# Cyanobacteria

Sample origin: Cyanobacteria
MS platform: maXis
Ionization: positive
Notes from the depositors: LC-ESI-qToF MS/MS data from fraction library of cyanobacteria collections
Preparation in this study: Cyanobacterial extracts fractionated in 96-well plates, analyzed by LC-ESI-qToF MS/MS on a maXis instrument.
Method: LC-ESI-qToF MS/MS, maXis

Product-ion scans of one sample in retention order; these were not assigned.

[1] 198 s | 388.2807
100.113[999] 105.075[550] 143.081[488] 161.068[410] 178.067[457] 187.115[635]
200.048[441] 203.067[426] 203.105[511] 213.081[418] 237.103[441] 243.098[519]
251.130[472] 303.129[651] 303.166[457] 309.201[472] 310.202[705] 336.123[550]
357.210[558] 359.204[434] 369.261[441] 373.206[666]

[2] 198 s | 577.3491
107.052[257] 140.039[252] 169.100[252] 181.131[284] 205.119[275] 245.115[999]
259.137[449] 289.181[252] 293.170[289] 323.157[279] 329.172[312] 341.168[261]
344.149[325] 345.173[316] 361.199[545] 362.202[275] 371.083[270] 373.182[321]
401.217[367] 427.245[389] 461.248[330] 559.354[394]

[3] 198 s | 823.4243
197.015[25] 232.932[24] 269.146[24] 355.184[31] 373.202[44] 399.216[55]
409.194[54] 422.208[24] 423.191[41] 427.187[41] 442.132[31] 449.212[36]
460.238[29] 471.126[25] 473.188[999] 474.189[305] 474.260[26] 475.189[227]
476.202[44] 571.927[26] 641.648[30] 667.267[26]

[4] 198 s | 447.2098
125.031[61] 138.037[73] 192.081[88] 234.130[60] 238.069[65] 241.127[68]
246.140[61] 248.148[380] 252.091[74] 259.132[75] 264.092[59] 276.084[140]
278.104[156] 293.113[124] 294.098[347] 296.113[77] 311.119[61] 312.105[86]
415.189[363] 433.198[999] 444.957[230] 447.205[74]

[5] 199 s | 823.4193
175.101[101] 191.066[84] 207.059[85] 286.154[82] 289.119[89] 306.125[81]
339.190[132] 341.177[77] 373.206[98] 374.215[89] 381.973[85] 387.177[115]
415.212[78] 423.200[147] 433.164[81] 451.199[86] 473.189[999] 474.190[296]
475.226[181] 479.170[92] 599.353[82] 819.405[82]

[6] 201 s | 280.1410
101.004[199] 145.099[223] 166.045[189] 167.069[310] 172.078[307] 179.091[219]
180.077[243] 181.090[402] 185.134[196] 203.104[999] 206.078[199] 207.100[236]
209.086[415] 210.088[294] 211.098[543] 234.127[236] 235.132[290] 252.138[553]
253.149[324] 261.179[199] 263.205[202] 278.198[186]

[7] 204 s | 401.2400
135.123[198] 145.104[345] 163.115[591] 164.116[327] 177.084[191] 200.079[235]
212.122[184] 213.122[191] 241.109[206] 241.195[191] 249.148[286] 261.101[184]
262.116[187] 277.153[217] 311.129[198] 337.021[191] 341.206[999] 341.660[187]
342.208[452] 382.179[198] 393.158[217] 399.214[363]

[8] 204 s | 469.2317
138.041[62] 157.107[55] 166.122[30] 214.155[31] 236.161[48] 237.152[31]
245.120[40] 246.129[46] 248.147[999] 249.150[158] 250.148[61] 251.143[37]
264.142[31] 328.104[36] 341.219[46] 345.131[154] 346.123[73] 347.122[30]
401.229[31] 421.208[55] 467.197[148] 467.302[32]

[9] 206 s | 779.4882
138.108[23] 277.057[22] 305.165[24] 341.209[138] 342.209[30] 373.194[36]
389.197[56] 395.204[21] 399.222[23] 401.229[999] 401.334[21] 402.232[168]
403.241[55] 404.206[20] 411.164[23] 417.230[37] 475.230[45] 491.206[31]
777.411[28]

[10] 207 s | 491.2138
138.038[433] 143.086[212] 164.105[304] 246.128[983] 251.206[314] 263.159[268]
268.104[215] 270.132[999] 271.128[500] 280.119[883] 281.132[212] 292.117[473]
293.117[265] 309.135[278] 311.161[218] 334.153[271] 367.108[265] 385.226[417]
431.218[450] 432.220[248] 449.244[238] 489.204[767]

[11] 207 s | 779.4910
313.211[26] 333.111[22] 341.208[155] 342.213[39] 343.220[26] 355.155[22]
393.159[23] 401.231[999] 402.232[291] 403.234[55] 404.247[22] 411.180[35]
417.233[41] 431.236[21]

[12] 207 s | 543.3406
133.070[159] 140.115[165] 164.076[281] 191.104[200] 207.864[165] 220.079[159]
223.127[169] 241.186[181] 259.173[206] 264.145[184] 309.205[209] 325.181[203]
361.659[165] 391.004[200] 403.142[172] 427.245[999] 428.250[431] 453.198[162]
480.434[165] 484.234[181] 503.118[169] 511.293[275]

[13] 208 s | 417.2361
119.085[268] 235.089[258] 263.124[985] 264.135[365] 303.159[362] 305.174[355]
339.192[494] 341.214[572] 357.204[682] 358.210[278] 369.205[255] 372.227[239]
383.185[343] 383.225[498] 385.199[659] 387.214[278] 399.223[443] 400.225[999]
401.223[494] 401.301[275] 404.232[204] 415.205[488]

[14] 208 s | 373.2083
121.106[164] 143.089[281] 151.037[258] 160.125[161] 189.095[215] 191.067[192]
211.144[207] 227.103[176] 229.121[199] 246.123[365] 269.150[217] 287.123[552]
288.165[171] 291.191[243] 294.230[158] 317.219[169] 327.159[465] 330.207[186]
339.188[166] 341.168[253] 355.188[273] 371.184[999]

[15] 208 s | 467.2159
119.083[150] 152.055[195] 157.101[201] 177.057[150] 202.069[262] 205.174[143]
246.132[426] 248.147[999] 249.147[351] 262.126[198] 263.151[192] 264.132[159]
274.072[135] 310.091[630] 311.097[174] 312.089[175] 327.118[232] 328.102[305]
345.126[177] 449.192[422] 450.190[211] 465.249[192]

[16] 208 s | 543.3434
128.058[208] 162.069[317] 210.156[174] 243.124[177] 248.152[174] 263.135[181]
265.174[177] 343.214[235] 361.243[184] 366.004[201] 411.216[198] 423.206[273]
426.651[229] 427.244[999] 428.243[246] 429.236[184] 508.240[184] 511.303[222]
513.415[184] 523.150[225] 526.313[252] 540.203[355]

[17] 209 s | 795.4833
303.028[131] 325.174[133] 341.207[308] 342.202[143] 357.202[126] 371.183[105]
400.229[202] 401.230[999] 402.231[404] 403.241[117] 415.234[163] 417.226[375]
419.222[136] 419.252[116] 425.222[110] 433.222[116] 455.194[116] 456.192[109]
471.171[403] 472.170[156] 475.226[308] 476.227[185]

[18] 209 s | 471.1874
147.080[256] 180.048[182] 195.120[225] 205.088[219] 245.124[270] 248.146[632]
249.150[453] 281.190[270] 282.197[270] 312.092[387] 313.094[225] 329.107[202]
337.163[222] 339.187[214] 345.124[185] 347.128[188] 355.128[194] 355.188[239]
415.209[490] 423.209[211] 468.202[763] 469.203[999]

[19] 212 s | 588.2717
203.065[335] 206.096[465] 208.116[312] 220.115[596] 223.127[375] 234.139[312]
246.129[573] 246.180[363] 248.146[437] 261.140[323] 263.157[999] 264.139[715]
266.153[471] 278.106[670] 327.052[414] 345.150[312] 353.163[312] 385.227[709]
424.238[323] 434.207[755] 435.217[448] 437.218[403]

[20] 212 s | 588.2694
105.069[348] 125.030[320] 138.053[303] 194.095[293] 206.102[306] 220.115[306]
232.114[265] 246.133[351] 248.149[282] 249.147[224] 250.154[224] 263.158[999]
264.145[444] 278.103[255] 303.150[217] 309.178[241] 342.124[282] 385.222[565]
417.212[220] 435.203[241] 470.181[231] 586.283[231]

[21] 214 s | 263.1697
126.034[224] 141.077[228] 142.079[236] 145.093[253] 151.083[203] 151.116[228]
158.105[207] 161.096[203] 164.153[203] 203.110[245] 205.128[286] 215.183[369]
218.074[207] 219.077[220] 219.098[390] 220.116[477] 231.086[261] 235.081[236]
244.084[220] 248.110[999] 261.133[912] 261.238[348]

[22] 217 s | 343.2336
123.047[237] 133.068[145] 153.127[151] 173.062[157] 175.146[151] 179.112[167]
180.088[142] 180.144[154] 183.066[173] 185.090[151] 185.134[170] 215.155[157]
216.028[148] 223.152[164] 229.131[154] 263.164[999] 264.158[265] 283.198[148]
285.079[148] 291.188[145] 316.150[148] 341.208[216]

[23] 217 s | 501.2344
147.080[179] 181.110[173] 186.091[155] 218.102[152] 224.180[164] 229.080[164]
229.191[249] 241.176[226] 242.071[161] 249.195[173] 263.161[999] 269.131[164]
279.124[152] 280.141[152] 329.175[158] 343.159[158] 351.285[164] 368.173[173]
371.160[155] 419.215[220] 483.251[161] 499.208[275]

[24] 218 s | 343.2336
135.079[107] 145.098[116] 149.070[77] 155.102[112] 166.099[81] 167.067[100]
191.096[96] 193.084[82] 199.152[100] 209.134[89] 229.071[77] 259.135[110]
263.162[999] 264.163[196] 279.123[76] 281.178[234] 282.178[106] 297.141[129]
323.206[89] 327.238[77] 333.194[83] 341.197[177]

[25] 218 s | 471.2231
123.118[281] 183.161[281] 195.038[292] 205.162[394] 206.128[297] 213.120[351]
218.086[302] 219.097[270] 227.175[286] 328.158[297] 332.225[270] 341.198[292]
342.095[286] 344.174[281] 345.125[319] 348.231[270] 367.212[275] 370.134[302]
388.190[313] 407.206[999] 435.353[302] 468.277[319]

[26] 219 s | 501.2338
133.106[114] 137.099[112] 138.132[120] 143.067[127] 145.101[139] 161.999[116]
194.111[120] 201.049[118] 205.163[184] 213.084[114] 223.171[186] 237.086[118]
246.132[127] 263.163[999] 264.161[224] 281.164[120] 293.116[131] 337.220[120]
373.225[122] 419.216[177] 481.197[201] 499.358[160]

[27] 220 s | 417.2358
215.104[237] 224.172[216] 235.127[242] 277.134[235] 325.178[324] 339.195[324]
341.211[324] 343.190[343] 357.163[320] 357.206[999] 358.206[207] 371.187[211]
372.226[275] 383.180[670] 384.183[371] 385.200[768] 386.201[329] 399.209[900]
400.219[914] 401.229[313] 415.208[587] 415.259[291]

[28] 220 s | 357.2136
105.110[105] 121.060[109] 129.071[86] 155.094[82] 157.099[105] 159.120[124]
181.106[95] 197.132[111] 207.101[265] 211.062[102] 241.168[108] 259.176[79]
272.182[82] 281.172[999] 282.180[129] 285.135[85] 297.139[79] 325.174[297]
326.201[111] 340.201[114] 341.200[88] 355.182[368]

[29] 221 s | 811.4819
211.063[98] 229.075[88] 247.084[31] 279.126[99] 297.137[104] 315.148[50]
325.182[36] 341.210[33] 343.188[56] 357.203[211] 358.208[40] 383.177[31]
383.214[34] 385.199[105] 399.215[31] 400.221[61] 415.206[44] 417.225[999]
418.228[278] 419.229[66] 451.236[44] 555.318[149]

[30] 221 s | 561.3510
103.991[82] 145.022[155] 155.111[75] 191.143[89] 215.058[118] 217.081[136]
218.097[70] 229.080[361] 229.119[75] 239.118[82] 248.138[87] 257.109[72]
281.169[294] 285.150[198] 298.109[74] 303.155[999] 304.159[360] 305.164[128]
397.275[74] 559.241[74] 559.312[104] 561.353[98]

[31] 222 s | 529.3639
151.061[359] 155.102[375] 173.012[271] 180.139[395] 229.079[364] 238.134[281]
250.144[276] 253.057[296] 269.203[291] 272.119[406] 273.144[385] 281.164[276]
356.149[307] 361.201[286] 375.188[276] 395.254[999] 396.262[666] 467.132[296]
497.322[593] 511.332[390] 512.334[281] 527.337[531]

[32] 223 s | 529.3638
175.084[607] 179.142[500] 183.110[509] 185.129[519] 193.134[568] 207.202[539]
219.186[519] 222.144[539] 223.160[558] 256.114[529] 264.135[500] 273.146[647]
278.188[558] 281.175[715] 339.169[588] 341.209[598] 343.241[558] 372.192[598]
395.256[999] 412.277[686] 449.218[617] 453.297[676]

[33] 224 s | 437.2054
141.017[413] 145.099[421] 151.114[481] 154.991[406] 157.106[466] 175.122[451]
185.142[398] 211.058[661] 226.255[451] 230.092[398] 250.141[774] 279.125[631]
305.099[413] 311.105[443] 357.215[428] 358.200[616] 359.223[519] 385.211[571]
388.824[534] 401.228[631] 418.199[999] 419.231[631]

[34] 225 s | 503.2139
135.086[263] 157.101[273] 174.105[268] 204.137[351] 207.102[278] 227.157[283]
240.140[263] 243.174[356] 249.181[317] 256.165[370] 257.171[273] 258.090[263]
277.175[288] 284.199[570] 287.126[463] 289.180[263] 294.043[268] 364.153[263]
372.183[283] 385.226[336] 471.234[283] 501.220[999]

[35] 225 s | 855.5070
259.130[111] 311.154[71] 315.190[86] 318.138[53] 359.191[60] 374.209[51]
417.225[222] 418.224[64] 422.122[55] 429.225[387] 430.228[74] 437.193[727]
438.194[359] 439.199[199] 444.246[74] 457.167[55] 459.227[64] 461.252[999]
462.255[422] 463.266[90] 476.196[59] 527.331[77]

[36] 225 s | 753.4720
147.044[48] 215.102[70] 243.128[51] 275.197[65] 303.156[55] 331.183[48]
342.213[81] 357.202[306] 358.204[70] 359.221[334] 360.219[65] 385.205[72]
386.199[64] 389.188[135] 390.194[49] 391.204[68] 400.220[49] 417.225[999]
418.229[209] 419.237[55] 437.195[128] 438.190[97]

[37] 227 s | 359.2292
145.099[313] 147.113[313] 155.084[283] 156.095[293] 169.103[307] 185.130[320]
215.106[257] 215.143[399] 228.096[280] 279.204[274] 281.176[363] 283.150[330]
299.196[455] 301.217[254] 323.201[379] 327.188[293] 330.216[300] 339.193[257]
341.213[778] 342.214[382] 357.204[999] 357.310[317]

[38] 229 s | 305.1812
107.047[209] 108.047[175] 135.120[91] 136.122[91] 149.133[110] 165.131[88]
167.089[94] 173.110[113] 177.048[136] 179.067[103] 204.113[999] 205.122[101]
221.045[94] 236.097[263] 245.116[297] 246.117[177] 259.134[195] 262.176[94]
264.022[93] 265.109[98] 283.114[94] 303.135[93]

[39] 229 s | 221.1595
120.092[559] 123.093[559] 125.057[829] 133.100[999] 135.079[549] 141.134[619]
148.124[470] 149.007[590] 150.002[450] 156.105[460] 159.116[489] 160.125[470]
161.132[829] 162.136[539] 167.143[520] 180.101[549] 183.109[470] 189.077[520]
193.153[669] 201.048[430] 201.164[629] 219.103[460]

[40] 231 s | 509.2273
105.069[164] 116.014[173] 138.040[150] 147.117[157] 149.098[192] 165.128[685]
166.124[354] 210.092[153] 246.131[462] 247.134[178] 248.122[151] 280.136[937]
281.131[747] 288.192[164] 326.124[155] 332.162[213] 369.123[153] 403.202[477]
404.209[268] 465.189[999] 466.184[324] 467.177[150]

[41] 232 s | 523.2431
93.073[192] 145.101[242] 232.115[273] 245.113[352] 246.132[999] 247.135[264]
248.146[578] 249.151[226] 258.120[192] 276.085[192] 287.163[500] 288.181[279]
305.171[716] 373.179[192] 386.132[195] 392.209[207] 401.151[478] 433.197[295]
451.210[842] 452.206[355] 453.190[207] 503.289[188]

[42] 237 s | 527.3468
109.104[300] 141.073[320] 177.089[305] 195.124[276] 206.087[261] 213.099[276]
221.164[256] 245.145[389] 247.165[261] 248.145[468] 260.180[261] 261.142[522]
275.022[305] 389.161[345] 411.253[999] 412.254[527] 451.188[763] 469.295[271]
495.299[315] 510.327[379] 524.219[483] 525.279[502]

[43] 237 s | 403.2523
112.050[154] 121.102[183] 125.030[154] 154.079[143] 160.050[162] 167.074[146]
213.087[156] 214.158[159] 216.148[154] 219.095[217] 220.103[159] 236.150[148]
246.134[254] 257.064[151] 263.156[336] 265.143[193] 345.174[154] 383.212[162]
385.231[999] 387.230[193] 400.213[162] 401.229[482]

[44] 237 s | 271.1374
119.085[999] 139.120[587] 141.075[535] 157.100[515] 160.163[535] 173.067[505]
177.124[587] 191.162[494] 195.102[731] 197.105[525] 200.068[618] 203.140[700]
208.074[494] 219.086[494] 223.148[556] 229.217[546] 236.213[607] 248.116[535]
251.145[618] 253.162[762] 269.143[711] 269.192[639]

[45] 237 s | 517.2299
163.102[375] 167.075[434] 176.015[999] 177.022[411] 191.151[382] 199.124[419]
215.082[426] 233.108[426] 243.162[404] 243.214[463] 244.137[455] 249.185[477]
250.973[411] 272.108[661] 278.105[720] 339.077[441] 404.702[389] 423.199[735]
433.201[389] 487.365[389] 505.692[411] 507.734[426]

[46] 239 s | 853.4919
269.149[180] 272.099[121] 318.147[135] 329.168[184] 333.212[138] 343.222[121]
345.154[116] 383.184[638] 384.183[250] 397.199[145] 398.200[123] 415.209[999]
416.212[539] 417.219[254] 418.241[162] 424.289[99] 429.218[543] 430.228[104]
455.197[117] 461.251[989] 462.251[507] 463.266[135]

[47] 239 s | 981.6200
161.057[220] 165.093[117] 193.087[103] 205.028[97] 205.165[107] 232.137[107]
250.019[127] 277.147[208] 277.187[121] 340.192[105] 343.148[101] 429.224[295]
430.235[119] 461.251[999] 462.250[334] 463.265[99] 485.940[121] 541.406[97]
543.326[870] 544.331[305] 545.344[164] 556.198[111]

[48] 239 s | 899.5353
196.104[106] 203.067[108] 262.157[104] 314.179[98] 329.177[233] 383.170[166]
383.206[191] 384.190[135] 393.222[162] 397.190[158] 429.224[272] 457.218[139]
461.251[999] 461.323[177] 462.250[399] 463.258[206] 509.313[147] 527.321[120]
528.336[133] 543.324[276] 544.352[197] 549.225[100]

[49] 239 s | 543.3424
145.100[132] 148.003[123] 161.058[999] 166.102[155] 177.092[360] 232.182[179]
245.120[207] 259.115[183] 277.140[588] 278.141[147] 293.206[166] 313.182[121]
400.195[168] 408.198[166] 427.238[377] 429.250[221] 498.576[123] 509.330[247]
510.309[170] 527.366[136] 540.240[132] 541.307[134]

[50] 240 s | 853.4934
269.154[271] 272.096[130] 285.179[128] 318.140[166] 327.163[149] 328.167[149]
329.175[283] 383.182[518] 384.187[264] 397.198[118] 415.209[999] 416.214[439]
417.218[529] 418.248[122] 429.222[334] 431.245[136] 435.212[132] 443.243[139]
459.230[128] 461.252[879] 462.258[201] 463.259[118]

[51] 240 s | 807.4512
219.100[77] 246.139[53] 269.154[129] 270.160[53] 299.128[48] 322.142[66]
329.170[104] 338.184[49] 338.960[51] 345.175[57] 369.201[63] 383.179[300]
384.181[68] 385.208[62] 415.208[999] 416.214[227] 417.213[156] 423.157[51]
437.183[49] 437.993[49] 439.213[55] 506.152[56]

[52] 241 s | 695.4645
139.113[40] 145.065[37] 227.076[40] 245.147[47] 279.095[65] 285.181[69]
299.200[167] 300.198[61] 325.211[54] 327.192[111] 328.190[75] 341.211[40]
342.210[91] 345.226[46] 348.075[37] 359.219[999] 360.222[257] 361.233[116]
363.264[40] 391.207[38] 413.179[67] 693.296[44]

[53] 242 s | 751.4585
201.142[83] 235.108[88] 240.998[83] 245.121[83] 255.058[88] 263.158[82]
269.151[216] 285.139[120] 289.085[97] 289.124[77] 339.188[110] 359.219[333]
360.220[144] 383.182[82] 391.212[84] 409.208[106] 415.209[999] 416.212[627]
417.224[374] 418.226[201] 461.257[116] 527.321[97]

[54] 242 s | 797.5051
171.027[85] 246.131[92] 269.155[108] 285.146[76] 289.083[78] 289.178[74]
299.122[84] 299.161[93] 329.172[341] 342.213[101] 343.215[85] 359.219[136]
397.200[87] 415.218[93] 425.255[85] 429.235[79] 443.246[82] 458.189[74]
461.250[999] 462.253[187] 527.340[75] 543.371[71]

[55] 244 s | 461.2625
159.117[369] 185.121[331] 187.072[293] 207.091[575] 248.149[999] 249.145[613]
259.100[304] 263.157[342] 271.136[315] 328.167[402] 329.172[413] 329.219[326]
350.174[445] 350.681[440] 385.214[293] 399.218[543] 415.202[293] 415.209[358]
435.208[407] 449.193[304] 451.168[293] 459.214[803]

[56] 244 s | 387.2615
121.069[538] 151.043[484] 151.118[484] 159.115[437] 161.101[413] 175.075[445]
182.037[413] 200.133[406] 201.083[413] 205.091[406] 206.101[663] 239.059[421]
263.093[445] 283.144[453] 300.161[538] 303.116[773] 308.158[445] 317.167[445]
327.239[999] 357.197[484] 371.237[531] 385.230[593]

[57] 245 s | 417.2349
177.051[404] 179.066[298] 180.076[425] 205.090[280] 207.145[340] 213.076[347]
219.098[964] 220.102[291] 244.146[298] 251.165[333] 260.111[489] 269.155[372]
278.120[627] 279.130[464] 281.119[283] 285.145[681] 331.156[379] 339.190[347]
371.185[429] 383.209[322] 384.221[337] 415.205[999]

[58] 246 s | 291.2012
97.125[419] 98.098[628] 136.114[395] 140.096[387] 142.121[669] 146.107[419]
152.114[427] 159.117[403] 160.133[612] 161.953[475] 171.060[467] 171.117[540]
187.154[500] 191.074[669] 213.155[419] 230.092[387] 247.189[403] 273.217[669]
274.181[395] 289.177[524] 289.212[516] 291.198[999]

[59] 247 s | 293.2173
121.062[202] 128.061[177] 142.122[167] 148.985[186] 160.133[939] 161.129[284]
192.824[192] 193.029[173] 193.181[189] 201.125[180] 207.100[236] 215.096[205]
217.197[233] 221.114[999] 235.130[839] 249.145[284] 273.221[284] 275.201[268]
277.174[315] 291.164[280] 291.193[422] 291.247[180]

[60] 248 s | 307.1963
95.083[65] 107.045[194] 130.058[71] 133.100[64] 149.130[82] 154.069[80]
191.052[69] 205.084[89] 205.113[67] 206.128[999] 207.134[119] 221.121[89]
229.164[67] 235.134[90] 247.128[82] 248.985[69] 263.127[67] 289.184[72]
289.214[80] 290.241[69] 305.164[265] 305.252[122]

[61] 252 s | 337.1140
91.055[934] 128.083[582] 133.098[549] 133.118[571] 145.070[615] 147.116[747]
155.142[582] 171.116[966] 179.136[549] 181.125[582] 183.077[549] 197.059[593]
199.113[582] 209.131[692] 228.177[648] 233.114[560] 279.177[549] 299.199[999]
301.219[538] 317.208[790] 318.232[593] 335.121[549]

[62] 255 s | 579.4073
207.099[196] 247.130[156] 264.138[62] 275.131[55] 275.196[58] 289.175[87]
290.182[87] 291.160[119] 293.207[999] 294.212[193] 295.190[102] 307.187[883]
307.237[58] 308.189[175] 309.173[217] 309.208[51] 327.185[161] 337.096[54]
417.210[64] 561.386[52] 562.374[51] 577.206[53]

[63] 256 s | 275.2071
95.083[306] 117.067[337] 119.084[423] 131.085[999] 146.109[368] 147.135[331]
157.107[337] 158.105[570] 159.114[319] 169.101[582] 175.110[576] 185.103[355]
188.156[325] 191.098[313] 205.126[355] 227.156[362] 237.113[349] 237.156[423]
257.186[386] 273.090[539] 273.152[355] 273.183[625]
